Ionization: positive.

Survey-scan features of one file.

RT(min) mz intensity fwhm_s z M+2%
15.93 385.225 1.2e1 3 - -
15.93 100.960 1.2e1 4 - -
15.93 101.006 1.0e1 2 - -
15.94 637.627 4.4e1 16 - -
15.94 702.668 4.3e1 7 - -
15.94 647.455 1.2e1 6 - -
15.95 621.600 6.4e1 3 - -
15.95 141.972 5.4e1 2 - -
15.95 506.460 4.5e1 9 - -
15.95 680.675 4.4e1 5 - -
15.95 570.583 4.3e1 9 - -
15.95 698.645 3.3e1 7 - -
15.95 694.710 2.6e1 7 - -
15.96 441.312 5.0e1 5 1 -
15.96 684.630 4.1e1 4 - -
15.96 146.978 3.4e1 4 - -
15.96 675.666 2.7e1 5 - -
15.96 770.703 1.4e1 5 - -
15.97 553.541 6.0e1 14 - -
15.97 484.475 4.3e1 9 - -
15.97 671.610 2.4e1 8 - -
15.97 630.589 6.8e1 9 - -
15.97 650.650 6.6e1 7 - -
15.97 600.536 6.6e1 5 - -
15.97 587.512 3.2e1 4 - -
15.97 504.440 2.9e1 9 - -
15.97 306.898 1.3e1 4 - -
15.98 573.497 2.7e1 8 - -
15.98 515.530 1.1e1 4 - -
15.99 383.299 5.2e1 11 - -
15.99 556.558 4.6e1 3 - -
15.99 597.598 4.1e1 3 - -
15.99 691.668 2.8e1 3 - -
15.99 507.460 2.2e1 5 - -
15.99 907.526 1.3e1 7 - -
15.99 105.956 1.2e1 3 - -
15.99 138.972 1.2e1 4 - -
16.00 664.657 6.1e1 16 - -
16.00 603.556 5.2e1 20 - -
16.00 569.581 5.1e1 5 - -
